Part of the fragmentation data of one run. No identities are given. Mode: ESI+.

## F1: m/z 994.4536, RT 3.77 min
strong (>30%): 261.1244 376.1874 619.2737 994.4503
medium (5-30%): 229.1535 358.1364 377.1926 440.2551 489.2724 505.2048 506.1853 591.2791 601.2697 618.2911 620.2816 878.4172 879.3807 880.3855

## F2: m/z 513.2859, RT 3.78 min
strong (>30%): 245.1133
medium (5-30%): 171.1489 199.1446 227.1025 246.1164 342.1835 455.2635 456.2724 472.2931
weak (<5%): 120.0792 209.0911 217.1317 343.1844 358.2151 375.2397 427.2702 486.2725

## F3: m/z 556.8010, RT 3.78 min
strong (>30%): 230.1127
medium (5-30%): 116.0705 171.1519 183.1494 195.1125 199.1431 215.1393 217.1365 229.1474 231.1160 233.1648 235.1445 245.1311 263.1387 337.2220 360.1860 365.2194 512.2737

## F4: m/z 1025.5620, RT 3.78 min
strong (>30%): 781.4577 827.4294 828.4299 1025.5659
medium (5-30%): 373.1727 583.3242 653.4033 782.4634 829.4419
weak (<5%): 245.1166 342.1793 355.1602 356.1427 455.2640 584.3251 654.4066 783.4677

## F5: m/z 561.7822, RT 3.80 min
strong (>30%): 136.0766 230.1138 235.1438
medium (5-30%): 116.0693 133.0609 171.1489 215.1374 217.1355 229.1579 231.1185 232.1199 245.1283 263.1381 337.2182 360.1915 361.1918 365.2163 399.2054

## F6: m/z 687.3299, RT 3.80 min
strong (>30%): 229.1555
medium (5-30%): 212.1066 213.1225 215.1367 217.0845 230.1573 245.1180 288.1188 440.2484 441.2543 685.3849
weak (<5%): 128.0698 217.1333 230.1135 326.2046 345.1831 357.1836 423.2174

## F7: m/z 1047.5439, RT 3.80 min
strong (>30%): 1047.5416
medium (5-30%): 230.1143 244.1358 872.4821
weak (<5%): 202.0817 308.1916 341.1793 344.1818 376.1806 428.2005 497.2654 612.3895 807.8495 852.4735 934.4344 994.4071

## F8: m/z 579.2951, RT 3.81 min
strong (>30%): 229.1552
medium (5-30%): 86.0960 134.0784 136.0768 184.1039 186.1210 187.1028 212.1033 230.1144 244.1307 245.1112 252.1331 316.2082 337.2183 342.1726 397.2028 427.2084 440.2555

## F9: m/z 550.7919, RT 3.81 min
strong (>30%): 230.1136
medium (5-30%): 136.0751 183.1486 213.0864 217.1336 231.1175 235.1435 245.1284 252.1348 263.1392 337.2227 338.2254 365.2177 366.2195
weak (<5%): 155.0806 211.1457 360.1924 399.2039

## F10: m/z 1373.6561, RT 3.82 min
strong (>30%): 1373.6577
medium (5-30%): 440.2523 934.4113 1047.5526
weak (<5%): 329.1683 663.3151 718.3284 724.4233 1100.5583 1184.2606

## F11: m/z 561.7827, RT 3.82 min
strong (>30%): 136.0759 230.1140 235.1451
medium (5-30%): 116.0683 183.1493 213.0860 217.1314 231.1100 236.1501 244.1324 245.1270 263.1381 337.2255 360.1911 361.1855 365.2168
weak (<5%): 171.1513 399.2033

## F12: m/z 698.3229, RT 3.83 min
strong (>30%): 229.1547
medium (5-30%): 212.1018 217.0822 230.1126 230.1579 288.1184 440.2475
weak (<5%): 185.0929 189.0878 441.2440 462.2364 472.2120 681.3771

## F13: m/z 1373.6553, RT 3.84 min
strong (>30%): 1373.6622
medium (5-30%): 440.2657 442.2620 934.4228 935.4446 1157.6003
weak (<5%): 229.1603 297.1055 553.3352 553.3688 643.2983 854.3704 877.4816 935.3884 1049.5259 1086.5323 1100.5723 1292.0646

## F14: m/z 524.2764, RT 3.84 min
strong (>30%): 171.1493 199.1449 245.1131
medium (5-30%): 116.0673 197.1235 199.1158 200.1454 213.1210 227.1095 229.1584 246.1183 342.1765 425.2095 425.7059 453.2170 455.2707 472.2957 486.2625

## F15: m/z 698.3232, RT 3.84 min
strong (>30%): 229.1548 440.2505
medium (5-30%): 212.1007 217.0822 230.1575 288.1176 441.2525 462.2298
weak (<5%): 213.1034 218.0854 230.1143 309.1446 326.2067 423.2216 463.2385 534.2321 620.2916 698.3235

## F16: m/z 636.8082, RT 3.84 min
strong (>30%): 229.1546
medium (5-30%): 197.1286 213.1181 213.1592 215.1385 230.1098 230.1559 256.1287 310.2137 311.2159 312.1931 326.2076 409.2833 425.2784 440.2468 441.2610 516.2103 619.3467

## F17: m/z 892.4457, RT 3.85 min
strong (>30%): 428.2161
medium (5-30%): 230.1151 323.1750 326.2075 331.1505 429.2123 575.2823 684.3569 685.3721 889.4702 892.4515
weak (<5%): 147.0788 217.1201 262.1018 324.1709 346.1599 430.2160 514.2837

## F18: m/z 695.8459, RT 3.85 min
strong (>30%): 217.0840 229.1558 440.2507
medium (5-30%): 212.1059 215.1381 230.1564 244.1335 245.1094 288.1184 343.1926 441.2444 462.2309 472.2082 619.2698
weak (<5%): 186.1216 501.2657 534.2289 553.3361

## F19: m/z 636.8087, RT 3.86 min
strong (>30%): 229.1550
medium (5-30%): 147.0753 166.0504 169.1351 183.1486 197.1271 198.1392 213.1247 230.1161 230.1552 244.1266 309.1436 310.2140 326.2061 409.2807 425.2747 440.2452 534.2174

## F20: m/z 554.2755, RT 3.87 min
strong (>30%): 230.1134
medium (5-30%): 116.0705 133.0574 136.0764 155.0803 183.1488 213.0847 217.1331 231.1142 235.1432 236.1466 245.1260 263.1389 264.1433 337.2212 338.2300 365.2184 366.2208

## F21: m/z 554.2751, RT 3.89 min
strong (>30%): 230.1127
medium (5-30%): 116.0717 136.0751 155.0831 156.0845 183.1474 211.1477 213.0848 229.1537 231.1129 235.1438 245.1289 261.1224 263.1385 337.2194 338.2281 360.1906 365.2149

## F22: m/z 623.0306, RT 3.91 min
strong (>30%): 477.9907 540.0051 623.0317
medium (5-30%): 289.9434 290.9279 331.9530 351.9611 393.9702 413.9775 415.9706 455.9868 457.9830 475.9950 527.1918 541.0091 558.0143 559.0244
weak (<5%): 478.9834

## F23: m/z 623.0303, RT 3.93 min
strong (>30%): 477.9894 540.0061 623.0318
medium (5-30%): 289.9436 331.9543 351.9582 393.9688 413.9753 415.9723 455.9841 475.9939 527.1963 541.0074 558.0165
weak (<5%): 457.9811 478.9864 559.0215

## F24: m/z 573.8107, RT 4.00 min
strong (>30%): 171.1490 199.1438 227.1023 230.1141 344.1812 474.7439 475.2463
medium (5-30%): 195.1117 199.1093 217.1336 229.1142 229.1539 326.1742 345.1842 365.2186 426.2140 455.2639 475.7475

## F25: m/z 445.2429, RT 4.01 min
strong (>30%): 136.0763 155.0813 217.1343 229.1537 235.1436
medium (5-30%): 137.0768 183.1495 218.1372 230.1572 245.1285 254.1517 261.1248 263.1393 286.1754 302.1505 383.2290 384.2278 399.2011

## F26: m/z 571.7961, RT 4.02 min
strong (>30%): 171.1490 199.1445 227.1031 344.1823 474.7442 475.2446
medium (5-30%): 118.0853 199.1068 200.1487 229.1543 230.1147 245.1130 326.1704 342.1779 345.1858 426.2171 455.2620 475.7445

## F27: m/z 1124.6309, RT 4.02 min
strong (>30%): 926.4989 1124.6349
medium (5-30%): 472.2401 583.3223 781.4586 782.4628 927.4999 928.5076
weak (<5%): 344.1784 455.2610 584.3243 585.3235 653.3998 783.4662 827.4275 828.4301 880.5274 929.5048

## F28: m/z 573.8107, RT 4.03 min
strong (>30%): 171.1490 199.1440 227.1025 344.1805 474.7439 475.2458
medium (5-30%): 118.0847 172.1530 195.1148 199.1075 229.1142 230.1142 326.1693 342.1778 345.1857 426.2204 455.2615 475.7495

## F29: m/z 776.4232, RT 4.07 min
strong (>30%): 245.1137
medium (5-30%): 230.1137 244.1260 246.1157 331.1677 583.3185 707.4041 725.4190 726.4356 727.4130
weak (<5%): 229.1552 356.1525 373.1728 430.2326 584.3144 626.3552 627.3514 708.4075

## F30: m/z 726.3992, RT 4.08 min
strong (>30%): 245.1133
medium (5-30%): 136.0522 199.1140 229.1494 230.1131 244.1307 246.1125 246.1344 247.1136 360.1901 428.2197 429.2424 525.3022 583.3285 624.3867 625.3954 723.3704 724.3266

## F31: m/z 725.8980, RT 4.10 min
strong (>30%): 245.1151
medium (5-30%): 118.0886 212.0997 213.1207 215.1331 230.1129 242.1504 244.1273 244.1624 246.1198 325.1939 344.1875 525.3107 549.7640 583.3248 624.3673 625.3970 723.3882

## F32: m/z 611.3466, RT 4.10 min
strong (>30%): 245.1140
medium (5-30%): 173.1303 201.1244 230.1109 246.1152 296.1967 355.1678 395.2638 583.3170
weak (<5%): 116.0691 131.0519 197.1307 202.1239 344.1853 455.2611 471.1674 472.2895 492.3148

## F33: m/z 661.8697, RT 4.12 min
strong (>30%): 245.1137
medium (5-30%): 230.1134 246.1167 397.2433 455.2716 496.3095 583.3279 584.3318
weak (<5%): 116.0705 148.0621 197.1278 227.1008 298.1693 344.1827 355.1617 401.2403

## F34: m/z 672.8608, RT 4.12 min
strong (>30%): 245.1123 473.2730
medium (5-30%): 183.1469 197.1294 199.1131 199.1443 229.1535 230.1154 242.1480 296.1952 298.1736 299.1776 316.1682 326.2055 397.2419 474.2801 496.3121 583.3289

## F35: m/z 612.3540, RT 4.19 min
strong (>30%): 171.1498 199.1439 227.1010 245.1145 298.2139 344.1805 583.3270
medium (5-30%): 197.1274 200.1474 209.0950 229.1192 230.1172 287.1522 342.1841 345.1845 355.1646 455.2551 584.3307

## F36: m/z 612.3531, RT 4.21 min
strong (>30%): 199.1444 227.1042 245.1132 344.1814 583.3220
medium (5-30%): 171.1520 199.1087 200.1504 229.1195 247.1324 287.1557 298.2140 326.1699 342.1855 345.1808 455.2694 555.3301 584.3331

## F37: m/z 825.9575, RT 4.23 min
strong (>30%): 227.1021 344.1817 725.4195 726.4205
medium (5-30%): 199.1113 215.1367 230.1147 244.1255 331.1648 345.1781 397.2437 430.2218 472.2454 527.2853 583.3323 626.3524 627.3448 707.4116

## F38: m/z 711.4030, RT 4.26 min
strong (>30%): 344.1814
medium (5-30%): 101.0710 199.1113 227.1039 298.1732 345.1844 397.2491 455.2092 496.3133 497.3203 583.3177
weak (<5%): 229.1146 247.1272 454.2394 455.2697 472.2434 584.3297 682.4015

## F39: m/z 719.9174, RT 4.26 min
strong (>30%): 344.1802
medium (5-30%): 197.1260 229.1562 230.1085 245.1133 246.1144 298.1749 326.2073 345.1830 373.1856 397.2543 409.2049 428.2131 455.2574 496.3130 497.3145 583.3253 607.3389

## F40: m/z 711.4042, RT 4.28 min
strong (>30%): 344.1816
medium (5-30%): 199.1088 227.1008 229.1546 242.1526 245.1112 246.1164 247.1301 296.1911 345.1876 398.2454 455.2700 496.3109 497.3192 583.3255 584.3257
weak (<5%): 229.1147 326.1691

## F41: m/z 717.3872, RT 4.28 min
strong (>30%): 245.1141 508.2782
medium (5-30%): 169.1328 227.1023 230.1181 246.1137 296.2012 344.1831 373.1739 409.2104 410.2123 480.2758 509.2683 509.2979 583.3197 584.3282 607.3430 608.3459

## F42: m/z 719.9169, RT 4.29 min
strong (>30%): 245.1132 508.2735 583.3225
medium (5-30%): 246.1186 310.1388 342.1862 344.1772 381.2061 409.2060 410.2086 455.2643 480.2797 509.2827 584.3234 607.3408 608.3617
weak (<5%): 341.1780 473.2756

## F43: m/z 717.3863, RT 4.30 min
strong (>30%): 245.1144 409.2076 508.2760 583.3247
medium (5-30%): 169.1312 246.1176 310.1456 342.1789 344.1818 355.1639 381.2113 410.2072 480.2798 509.2799 584.3256 607.3485 608.3557 682.4086

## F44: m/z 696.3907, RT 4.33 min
strong (>30%): 245.1145
medium (5-30%): 101.0719 169.1327 200.1387 201.1451 209.0921 228.1329 229.1547 243.1460 244.1272 246.1151 314.1834 342.2008 373.1807 455.2679 583.3210 584.3260 638.3480

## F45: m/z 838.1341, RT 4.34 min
strong (>30%): 245.1131
medium (5-30%): 165.9913 212.1060 246.1192 409.2398 453.2485 509.2739 525.2790 583.3237 584.3154 635.3320 644.0156 653.3550 654.3600 682.3724 827.4140 828.4268 829.4753

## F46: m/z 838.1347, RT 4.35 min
strong (>30%): 245.1135
medium (5-30%): 246.1147 247.1232 427.2693 486.2732 583.3257 584.3289 635.3483 653.3593 654.3766
weak (<5%): 86.0972 183.1447 342.1812 472.2938 644.0123 714.7607 807.9858 827.4401

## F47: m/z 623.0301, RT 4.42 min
strong (>30%): 477.9885 540.0064 558.0195 623.0333
medium (5-30%): 331.9532 351.9605 393.9717 413.9776 415.9752 455.9883 475.9954 478.9819 541.0093
weak (<5%): 289.9443 290.9271 353.9565 373.9655 457.9819

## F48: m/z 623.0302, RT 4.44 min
strong (>30%): 477.9890 540.0062 623.0303
medium (5-30%): 291.9362 331.9524 351.9586 393.9700 413.9788 415.9720 455.9890 475.9908 541.0068 558.0172
weak (<5%): 289.9419 353.9627 457.9818 478.9908 559.0203

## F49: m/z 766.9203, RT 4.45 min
strong (>30%): 227.1014 344.1831 345.1857 409.2112 508.2772 509.2717 583.3273 607.3492
medium (5-30%): 230.1077 268.1993 311.1393 346.1824 410.2097 455.2708 481.2832 510.2885 584.3323 608.3431

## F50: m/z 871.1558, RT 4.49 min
strong (>30%): 344.1828 345.1855 653.3636
medium (5-30%): 129.0653 199.1031 203.1208 227.1010 230.1091 245.1179 395.2598 443.2112 472.2460 472.2852 583.3289 584.3165 654.3556 661.3589 868.5471

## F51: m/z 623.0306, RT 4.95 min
strong (>30%): 477.9881 540.0048 558.0154 623.0312
medium (5-30%): 289.9420 331.9566 351.9631 353.9550 393.9706 413.9771 415.9727 455.9879 475.9947 541.0089
weak (<5%): 204.9743 309.9504 395.9654 457.9853

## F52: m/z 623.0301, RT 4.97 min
strong (>30%): 477.9881 540.0040 558.0172 623.0308
medium (5-30%): 289.9413 291.9367 331.9517 351.9579 393.9709 395.9696 413.9731 415.9717 455.9904 457.9812 475.9934 478.9857 541.0074
weak (<5%): 353.9551

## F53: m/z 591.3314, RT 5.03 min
strong (>30%): 182.0815 337.2520 518.3256 519.3301 536.3351
medium (5-30%): 136.0753 227.1417 264.1190 319.2424 338.2549 520.3352 537.3406 554.3472 555.3528 572.3520 573.3557
weak (<5%): 209.1341 538.3453

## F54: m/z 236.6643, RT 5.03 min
strong (>30%): 136.1106 178.1224
medium (5-30%): 108.0822 109.0658 127.0700 137.0750 137.0935 162.0976 173.1371

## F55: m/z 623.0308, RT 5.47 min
strong (>30%): 477.9885 540.0055 623.0325
medium (5-30%): 331.9528 351.9584 353.9577 393.9714 413.9767 415.9733 455.9886 475.9904 478.9938 541.0101 558.0173
weak (<5%): 289.9428 291.9360 333.9493 457.9842

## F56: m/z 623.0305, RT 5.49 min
strong (>30%): 477.9897 540.0062 558.0189 623.0312
medium (5-30%): 331.9538 351.9611 353.9567 393.9717 413.9800 415.9719 455.9881 457.9815 475.9912 478.9901 541.0081
weak (<5%): 289.9437 290.9253 559.0171

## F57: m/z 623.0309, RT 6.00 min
strong (>30%): 477.9897 540.0060 623.0317
medium (5-30%): 289.9428 291.9402 331.9539 351.9603 393.9722 413.9765 415.9749 455.9881 457.9832 475.9931 541.0081 558.0163
weak (<5%): 373.9631 416.9556 559.0223

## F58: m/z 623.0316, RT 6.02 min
strong (>30%): 477.9908 540.0067 623.0320
medium (5-30%): 269.9409 291.9366 331.9536 351.9641 393.9700 413.9775 415.9731 455.9870 457.9815 475.9926 541.0094 558.0169
weak (<5%): 329.9558 353.9548 373.9688

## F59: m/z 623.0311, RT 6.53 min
strong (>30%): 477.9873 540.0053 623.0309
medium (5-30%): 331.9567 351.9647 353.9573 393.9691 395.9652 413.9788 415.9738 455.9873 475.9929 478.9885 541.0098 558.0152 559.0161
weak (<5%): 291.9409 373.9659

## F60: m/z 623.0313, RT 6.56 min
strong (>30%): 477.9876 540.0048 558.0170 623.0308
medium (5-30%): 331.9531 351.9601 373.9661 393.9696 413.9786 415.9711 455.9864 457.9826 475.9909 478.9844 541.0112
weak (<5%): 291.9362 333.9505 559.0217

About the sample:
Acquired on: maXis
Setting: bioreactor
Treatment: Tyrosocholic acid
Time: 6 h
Dataset: Bile Acid Bioreactor Samples
